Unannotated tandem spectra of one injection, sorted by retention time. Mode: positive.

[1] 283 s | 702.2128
#m/z,Relative intensity [%]
73.049,1
184.073,2
207.032,3
223.064,11
267.000,10
268.983,1
281.052,16
297.083,9
315.090,2
324.988,2
341.018,24
355.070,53
371.102,53
415.038,1
429.091,43
445.120,36
463.131,1
519.138,3
651.147,2
667.181,13
685.181,2
702.216,100

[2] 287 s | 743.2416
#m/z,Relative intensity [%]
59.063,10
184.072,1
301.138,1
413.269,1
465.292,1
465.381,2
465.413,1
465.446,1
601.542,1
602.511,2
602.539,2
708.534,1
737.786,1
740.849,1
743.241,100

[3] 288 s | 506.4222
#m/z,Relative intensity [%]
88.074,2
88.113,61
116.143,1
171.132,1
225.236,2
226.211,2
265.060,3
281.293,6
321.125,7
377.186,17
433.248,13
471.221,1
471.290,1
488.434,1
489.309,36
489.405,2
506.423,100

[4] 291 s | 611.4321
#m/z,Relative intensity [%]
59.061,3
355.082,4
356.069,7
576.400,6
593.472,3
593.522,6
594.478,2
611.425,100

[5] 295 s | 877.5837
#m/z,Relative intensity [%]
599.504,19
600.506,100
860.532,20

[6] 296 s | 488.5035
#m/z,Relative intensity [%]
69.073,3
88.114,4
97.078,3
97.099,4
111.114,12
327.256,100
327.290,7
341.263,5
361.384,4
375.367,14
435.406,14
435.425,20
439.388,15
453.369,16
453.431,38
453.466,4
471.405,14
471.435,11
471.467,4
488.498,88

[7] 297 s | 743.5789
#m/z,Relative intensity [%]
301.145,3
463.420,4
464.416,5
465.427,100

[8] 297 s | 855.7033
#m/z,Relative intensity [%]
208.001,5
413.270,4
439.378,100
463.412,3
464.414,5
465.428,48
670.498,9
768.480,3

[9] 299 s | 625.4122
#m/z,Relative intensity [%]
59.064,1
105.070,9
122.110,1
129.055,1
329.001,1
340.288,2
341.295,1
347.307,2
411.357,1
411.370,1
439.380,24
503.315,1
505.361,1
519.347,2
548.312,3
572.483,1
590.413,1
590.481,1
590.517,1
608.321,1
608.355,2
608.513,1
608.555,1
623.514,1
623.552,1
625.408,100

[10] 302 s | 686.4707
#m/z,Relative intensity [%]
149.023,33
167.034,8
205.086,10
206.190,10
261.148,2
279.158,32
342.298,3
391.280,100
488.447,31
488.491,3
545.457,69
668.509,44
686.476,89

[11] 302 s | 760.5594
#m/z,Relative intensity [%]
184.073,17
575.502,8
601.520,6
702.508,100
742.539,5
760.566,57

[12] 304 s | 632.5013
#m/z,Relative intensity [%]
206.191,26
207.194,16
309.300,2
472.445,6
473.457,100
490.458,5
491.467,35
571.436,2
614.473,60

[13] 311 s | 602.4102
#m/z,Relative intensity [%]
59.066,1
133.069,1
137.061,31
175.065,1
204.180,2
217.015,16
341.022,1
427.302,4
439.411,1
522.458,4
531.471,2
531.502,2
549.485,2
567.462,5
567.479,1
585.297,3
585.392,14
585.462,7
585.513,17
602.412,100

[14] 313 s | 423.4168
#m/z,Relative intensity [%]
97.103,2
105.067,2
121.103,4
123.119,3
135.115,4
328.043,3
387.397,6
387.416,4
392.289,3
405.416,12
423.416,100

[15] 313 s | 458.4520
#m/z,Relative intensity [%]
69.072,3
95.085,2
111.042,3
121.101,4
129.053,3
135.116,3
137.129,2
149.136,2
151.143,2
387.401,21
405.409,42
423.311,2
423.368,3
423.421,100
441.387,12
441.432,53
458.452,13

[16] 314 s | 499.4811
#m/z,Relative intensity [%]
59.062,24
109.100,3
121.104,5
164.155,2
165.098,4
211.093,2
255.192,9
256.202,22
257.207,15
258.221,9
283.229,19
284.231,14
311.265,5
312.248,3
312.272,9
372.983,6
373.973,15
379.289,57
380.288,2
421.396,14
439.301,9
439.313,15
439.355,8
450.400,18
464.384,65
464.430,4
481.431,4
481.460,5
482.269,5
482.360,7
482.394,9
482.435,13
482.463,4
499.483,100

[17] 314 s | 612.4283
#m/z,Relative intensity [%]
121.067,9
201.022,4
207.033,15
223.065,23
248.994,3
265.020,3
266.998,4
281.051,100
297.082,59
299.065,12
355.071,65
371.107,3
373.082,10
456.999,3
487.053,7
489.065,2
532.470,11
532.494,4
577.470,4
577.523,3
595.147,22
595.404,5
612.433,57

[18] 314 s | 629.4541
#m/z,Relative intensity [%]
121.068,14
201.024,10
282.050,2
319.223,4
375.253,5
515.450,6
532.461,25
532.495,6
549.478,2
594.392,3
595.412,16
611.416,2
612.430,100
612.488,4

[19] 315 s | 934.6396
#m/z,Relative intensity [%]
415.175,4
471.239,5
527.301,10
563.228,2
581.240,6
583.366,3
619.291,3
637.300,10
639.414,1
639.440,1
675.352,5
693.363,13
731.413,9
749.429,22
787.482,2
805.485,7
843.542,1
861.553,2
899.612,1
917.603,1
934.642,100

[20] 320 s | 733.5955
#m/z,Relative intensity [%]
184.073,40
185.076,2
548.472,5
675.544,100

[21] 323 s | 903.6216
#m/z,Relative intensity [%]
339.291,4
340.292,3
625.519,18
626.523,100
886.556,19

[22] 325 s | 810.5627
#m/z,Relative intensity [%]
339.290,12
625.519,100

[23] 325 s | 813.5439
#m/z,Relative intensity [%]
184.073,9
340.295,2
626.520,10
627.523,8
628.528,35
754.538,9
755.541,100
813.551,86

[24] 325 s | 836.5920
#m/z,Relative intensity [%]
184.073,10
778.540,100
836.591,23

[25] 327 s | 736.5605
#m/z,Relative intensity [%]
311.259,12
595.472,100
678.503,3

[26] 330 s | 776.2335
#m/z,Relative intensity [%]
147.065,1
184.073,1
207.032,1
221.083,1
223.063,5
266.999,4
281.051,15
297.082,6
341.019,13
355.070,35
371.101,38
389.113,3
415.036,3
429.089,21
445.121,23
503.108,15
519.141,5
571.473,2
593.455,8
717.444,11
725.158,1
741.196,17
776.235,100

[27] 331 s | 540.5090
#m/z,Relative intensity [%]
59.062,28
88.112,1
149.095,1
165.085,1
191.105,3
193.086,2
207.101,1
235.094,1
253.099,2
253.116,1
459.374,1
459.452,1
463.381,2
464.455,4
491.434,3
504.507,1
505.463,1
505.504,2
522.514,6
523.404,9
523.429,1
523.450,3
523.494,1
523.518,1
540.511,100

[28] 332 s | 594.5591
#m/z,Relative intensity [%]
59.061,2
88.114,2
100.115,2
149.024,2
171.100,3
226.216,15
279.177,4
287.267,8
287.276,6
308.296,41
335.265,5
337.276,33
369.338,2
369.359,5
493.438,4
499.094,1
520.397,3
559.435,30
568.441,4
576.529,9
576.573,1
577.193,4
577.516,2
594.558,100

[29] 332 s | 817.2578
#m/z,Relative intensity [%]
59.062,8
184.074,4
325.215,3
326.224,2
337.225,1
338.222,2
347.193,1
375.207,2
376.205,2
431.247,1
431.272,1
432.275,2
487.311,1
487.331,6
488.324,7
538.300,3
549.487,2
573.471,1
600.525,1
601.529,7
626.522,4
627.521,2
628.509,3
628.541,3
688.398,1
704.520,2
713.472,1
730.549,1
744.470,1
758.423,1
759.558,4
759.592,4
759.629,2
799.526,2
800.551,5
817.260,100

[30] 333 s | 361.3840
#m/z,Relative intensity [%]
55.058,2
57.073,2
59.063,5
67.059,1
69.072,2
71.088,2
77.041,1
79.058,1
81.073,6
83.087,5
85.105,1
95.088,4
97.104,8
97.113,1
109.100,3
111.117,7
123.120,6
125.128,1
125.134,2
137.137,1
139.144,2
163.077,15
164.079,10
221.225,3
231.009,6
240.995,4
284.053,3
293.210,3
301.142,18
302.141,2
325.226,3
326.236,4
343.237,5
344.154,5
344.173,2
361.382,100

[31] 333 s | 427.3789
#m/z,Relative intensity [%]
69.071,5
71.089,3
121.100,13
139.112,23
185.117,77
203.127,4
297.237,27
315.254,32
315.265,5
318.175,2
410.210,16
410.365,8
410.404,15
427.383,100

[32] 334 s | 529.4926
#m/z,Relative intensity [%]
59.062,28
103.088,1
119.088,1
241.104,1
476.451,5
494.399,3
511.426,1
529.497,100

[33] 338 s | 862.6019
#m/z,Relative intensity [%]
184.074,12
520.503,7
601.518,2
602.527,6
677.543,2
730.545,7
731.545,33
804.554,100
844.614,4

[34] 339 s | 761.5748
#m/z,Relative intensity [%]
184.073,20
575.504,8
576.508,67
602.526,3
620.532,2
743.563,2
761.578,100

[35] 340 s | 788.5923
#m/z,Relative intensity [%]
184.074,14
603.527,6
730.539,100
788.590,21

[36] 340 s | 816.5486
#m/z,Relative intensity [%]
184.071,23
269.145,5
325.211,32
325.235,4
337.215,17
343.313,4
375.192,3
375.201,4
425.182,19
431.261,21
476.321,9
481.238,11
487.320,65
537.316,11
545.478,4
562.242,4
573.511,8
593.366,32
626.507,9
627.534,100
631.591,5
649.408,3
649.431,11
687.405,11
730.544,20
731.543,69
732.556,4
733.554,10
743.524,3
756.493,6
758.542,10
758.581,10
799.503,11
799.544,22
799.587,4
799.723,5

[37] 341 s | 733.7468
#m/z,Relative intensity [%]
125.000,3
184.073,100
185.076,50
186.077,40
187.080,6
731.214,6

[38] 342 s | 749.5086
#m/z,Relative intensity [%]
184.073,5
417.240,2
476.231,1
476.258,1
476.314,28
477.318,2
495.301,1
516.288,1
521.480,1
522.457,1
547.472,10
548.491,1
564.484,1
564.507,2
576.484,1
622.396,6
622.915,1
638.242,3
638.274,1
709.384,1
709.416,4
709.444,1
730.531,4
731.544,1
731.589,1
732.561,1
749.511,100

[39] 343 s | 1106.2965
#m/z,Relative intensity [%]
184.071,6
577.523,7
693.456,5
694.461,2
730.541,69
731.535,4
731.564,4
752.525,100
753.511,9
1106.295,57

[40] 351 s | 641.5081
#m/z,Relative intensity [%]
121.065,27
122.067,10
201.021,16
202.025,7
206.190,50
336.329,4
500.483,100
544.481,14
560.492,3
561.504,53
624.440,27

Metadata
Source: Aedes albopictus
Treatment: long day photoperiod (16h light:8h dark), non-diapause
Time: 11 days post-oviposition
Method: QTOF positive mode
Material: eggs
Title: Metabolomics Workbench ST000722 - GNPS - Metabolomics of Diapause in Aedes albopictus
